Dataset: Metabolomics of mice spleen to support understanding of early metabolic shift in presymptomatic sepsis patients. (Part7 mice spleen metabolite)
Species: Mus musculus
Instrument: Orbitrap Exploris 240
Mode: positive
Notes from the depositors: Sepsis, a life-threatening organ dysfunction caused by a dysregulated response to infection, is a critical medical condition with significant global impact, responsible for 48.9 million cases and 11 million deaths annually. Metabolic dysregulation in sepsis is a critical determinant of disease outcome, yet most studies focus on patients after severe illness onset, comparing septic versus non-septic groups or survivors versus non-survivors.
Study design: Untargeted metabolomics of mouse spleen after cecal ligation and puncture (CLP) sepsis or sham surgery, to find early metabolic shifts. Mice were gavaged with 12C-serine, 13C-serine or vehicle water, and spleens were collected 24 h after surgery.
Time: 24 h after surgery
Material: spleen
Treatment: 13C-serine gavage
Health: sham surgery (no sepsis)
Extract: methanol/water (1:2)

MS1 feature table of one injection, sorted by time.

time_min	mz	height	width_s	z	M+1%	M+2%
0.12	132.958	1.2e6	6	-	-	-
0.12	117.959	7.0e5	4	-	-	-
0.12	150.969	6.4e5	5	-	-	-
0.19	132.958	2.2e6	4	-	-	-
0.19	117.959	1.7e6	4	-	-	-
0.19	150.969	1.2e6	4	-	-	-
0.19	79.956	5.3e5	21	-	-	-
0.20	104.963	3.2e5	20	-	-	-
0.22	117.959	1.7e6	8	-	-	-
0.22	191.972	3.7e5	51	-	-	-
0.22	264.873	3.0e5	46	1	6	-
0.22	263.889	2.9e5	46	-	-	-
0.28	159.013	7.8e5	31	1	3	-
0.28	431.819	4.8e5	36	1	19	17
0.41	117.959	1.4e6	5	-	-	-
0.41	118.086	8.3e5	4	-	-	-
0.44	89.964	4.8e5	19	-	-	-
0.53	89.964	5.5e5	6	-	-	-
0.56	118.086	9.0e5	9	-	-	-
0.58	89.964	5.6e5	3	-	-	-
0.59	462.825	2.8e5	42	-	-	-
0.63	117.959	1.5e6	14	-	-	-
0.63	89.964	5.6e5	3	-	-	-
0.70	117.959	1.7e6	6	-	-	-
0.70	118.086	8.3e5	14	-	-	-
0.70	135.969	3.9e5	54	1	3	18
0.81	89.964	6.5e5	14	-	-	-
0.90	117.959	1.7e6	11	-	-	-
0.91	204.220	2.4e6	3	1	9	-
0.91	112.112	1.8e6	3	1	9	-
0.91	307.143	1.8e6	3	1	12	13
0.91	449.078	1.6e6	3	1	19	32
0.91	265.145	1.6e6	4	1	11	46
0.91	130.142	1.2e6	3	-	-	-
0.91	302.140	8.0e5	3	-	-	-
0.91	256.134	8.0e5	3	-	-	-
0.91	217.239	7.2e5	3	1	15	-
0.91	259.143	5.3e5	3	1	10	42
0.91	85.089	3.2e5	3	-	-	-
0.91	301.152	2.9e5	3	-	-	-
0.92	293.119	1.3e6	3	1	13	31
0.94	75.092	8.3e5	2	-	-	-
0.95	160.181	9.6e5	4	1	6	-
0.95	246.090	7.3e5	3	1	4	38
0.95	147.163	6.2e5	5	1	6	-
0.96	117.959	1.5e6	3	1	3	-
0.96	208.087	8.6e5	4	1	8	45
0.96	218.186	3.1e5	5	-	-	-
0.98	118.086	7.3e5	7	-	-	-
1.01	117.959	1.6e6	5	1	2	-
1.01	218.984	1.5e6	3	1	24	28
1.01	216.951	1.4e6	3	1	14	14
1.01	132.998	1.1e6	3	1	2	18
1.01	105.003	1.0e6	3	1	12	14
1.01	234.961	8.7e5	3	-	-	-
1.01	275.208	7.6e5	3	1	12	-
1.01	232.999	6.8e5	3	-	-	-
1.01	114.988	6.4e5	3	1	16	81
1.01	102.970	5.8e5	3	-	-	-
1.01	148.976	5.2e5	3	-	-	-
1.01	68.982	5.1e5	3	-	-	-
1.01	232.923	4.3e5	3	1	14	16
1.01	121.016	4.2e5	3	-	-	-
1.01	248.900	4.0e5	3	-	-	-
1.01	120.020	3.9e5	3	-	-	-
1.01	147.014	3.7e5	3	-	-	-
1.01	86.009	3.1e5	3	-	-	-
1.01	216.158	3.1e5	3	2	29	-
1.01	232.928	2.9e5	2	-	-	-
1.01	249.949	2.9e5	3	1	16	26
1.01	151.009	2.8e5	3	-	-	-
1.02	89.107	2.2e6	2	1	4	-
1.02	101.008	1.5e6	3	1	3	17
1.02	89.964	5.3e5	7	-	-	-
1.02	537.661	3.7e5	3	2	38	-
1.04	284.172	1.0e6	3	1	12	-
1.05	627.200	6.6e5	3	-	-	-
1.06	112.087	2.0e6	3	1	7	-
1.06	84.081	1.4e6	5	-	-	-
1.08	298.187	2.7e6	3	1	12	-
1.08	185.069	2.7e6	3	-	-	-
1.08	164.930	8.7e5	2	-	-	-
1.08	224.028	6.5e5	3	-	-	-
1.08	158.964	4.8e5	2	-	-	-
1.08	256.127	3.9e5	3	-	-	-
1.08	327.009	3.4e5	2	-	-	-
1.09	174.896	1.9e6	3	-	-	-
1.09	158.922	9.3e5	3	-	-	-
1.09	120.966	8.1e5	3	-	-	-
1.09	272.101	6.9e5	3	-	-	-
1.09	142.948	6.8e5	3	-	-	-
1.09	242.090	4.2e5	3	-	-	-
1.09	320.975	3.0e5	3	-	-	-
1.10	234.145	2.6e6	3	1	10	-
1.10	164.008	1.0e6	3	-	-	-
1.10	179.982	1.0e6	3	-	-	-
1.10	298.993	8.2e5	3	-	-	-
1.10	283.019	6.5e5	3	-	-	-
1.10	129.102	6.1e5	5	-	-	-
1.11	270.120	1.1e6	2	-	-	-
1.11	241.031	8.8e5	3	-	-	-
1.11	243.026	8.6e5	3	-	-	-
1.11	230.161	7.2e5	2	-	-	-
1.11	109.028	4.6e5	3	-	-	-
1.11	200.139	4.4e5	2	-	-	-
1.11	261.037	4.1e5	6	-	-	-
1.11	260.053	3.8e5	3	-	-	-
1.11	225.098	3.2e5	3	-	-	-
1.11	98.984	2.9e5	4	-	-	-
1.12	161.128	2.0e6	3	-	-	-
1.12	198.097	1.7e6	3	-	-	-
1.12	148.004	1.4e6	2	-	-	-
1.12	170.092	1.4e6	2	-	-	-
1.12	163.978	1.0e6	3	-	-	-
1.12	155.043	3.4e5	2	-	-	-
1.13	116.034	1.6e6	3	-	-	-
1.13	87.055	1.4e6	3	-	-	-
1.13	108.011	1.2e6	3	-	-	-
1.13	74.024	7.0e5	3	-	-	-
1.13	95.060	5.5e5	3	-	-	-
1.13	157.074	4.5e5	3	-	-	-
1.13	127.021	4.0e5	3	-	-	-
1.14	113.000	2.0e6	3	-	-	-
1.14	222.029	1.8e6	4	-	-	-
1.14	86.096	1.8e6	3	-	-	-
1.14	193.082	1.2e6	3	-	-	-
1.14	206.055	9.3e5	3	-	-	-
1.14	125.000	7.0e5	3	-	-	-
1.14	196.968	4.7e5	4	-	-	-
1.15	220.093	1.6e6	3	1	10	-
1.15	262.176	1.4e6	3	1	10	-
1.15	358.210	9.4e5	3	-	-	-
1.15	198.053	6.8e5	3	-	-	-
1.15	401.216	6.5e5	3	-	-	-
1.15	201.124	3.1e5	3	-	-	-
1.15	190.082	2.9e5	4	-	-	-
1.15	355.209	2.8e5	5	-	-	-
1.16	270.120	8.2e5	3	-	-	-
1.16	84.044	7.1e5	3	-	-	-
1.16	272.090	5.3e5	3	-	-	-
1.16	203.066	4.6e5	3	-	-	-
1.16	189.980	4.1e5	3	-	-	-
1.17	262.151	2.5e6	3	-	-	-
1.17	250.122	2.2e6	3	-	-	-
1.17	163.071	1.4e6	3	-	-	-
1.17	209.132	4.8e5	3	-	-	-
1.17	258.144	4.0e5	7	-	-	-
1.17	417.257	2.8e5	3	-	-	-
1.18	289.162	8.4e5	3	-	-	-
1.18	248.088	6.8e5	5	-	-	-
1.18	101.071	6.5e5	3	-	-	-
1.18	209.103	5.9e5	4	1	15	-
1.18	159.077	4.3e5	3	-	-	-
1.18	312.178	4.2e5	3	-	-	-
1.18	175.964	2.8e5	3	-	-	-
1.20	120.102	2.5e6	3	-	-	-
1.20	203.223	2.4e6	4	-	-	-
1.20	177.087	2.2e6	3	-	-	-
1.20	158.092	2.2e6	3	-	-	-
1.20	176.116	1.8e6	3	-	-	-
1.20	358.185	9.3e5	3	-	-	-
1.20	157.108	7.7e5	3	-	-	-
1.20	129.139	3.9e5	3	-	-	-
1.21	280.092	2.6e6	4	1	12	-
1.21	247.058	1.9e6	3	-	-	-
1.21	191.066	1.5e6	3	-	-	-
1.21	221.077	1.4e6	5	1	8	-
1.21	130.098	8.7e5	4	-	-	-
1.21	204.098	7.2e5	5	-	-	-
1.21	537.195	5.5e5	2	-	-	-
1.21	173.056	4.7e5	3	-	-	-
1.21	441.176	4.4e5	3	-	-	-
1.21	76.076	4.2e5	3	-	-	-
1.22	84.044	2.2e6	5	1	5	-
1.22	198.124	1.5e6	3	-	-	-
1.22	284.135	9.8e5	3	-	-	-
1.22	247.986	7.9e5	3	-	-	-
1.22	533.259	7.7e5	3	1	18	-
1.22	125.001	7.0e5	3	-	-	-
1.22	166.114	6.1e5	3	-	-	-
1.22	271.104	5.0e5	3	-	-	-
1.22	153.092	3.4e5	3	-	-	-
1.22	358.035	3.3e5	3	-	-	-
1.23	198.097	1.2e6	5	1	13	-
1.23	104.071	9.1e5	3	-	-	-
1.23	124.087	8.5e5	3	-	-	-
1.23	332.193	6.3e5	3	-	-	-
1.24	234.108	2.1e6	3	1	10	-
1.24	207.098	2.0e6	3	-	-	-
1.24	160.097	8.1e5	2	-	-	-
1.25	290.146	1.2e6	3	-	-	-
1.25	335.192	1.1e6	3	-	-	-
1.26	144.102	1.9e6	3	-	-	-
1.26	249.072	1.6e6	3	-	-	-
1.26	122.027	7.1e5	3	-	-	-
1.26	180.087	6.7e5	7	-	-	-
1.26	84.081	4.5e5	4	-	-	-
1.27	285.119	1.2e6	4	1	14	-
1.27	205.082	1.1e6	3	-	-	-
1.27	207.207	9.8e5	3	-	-	-
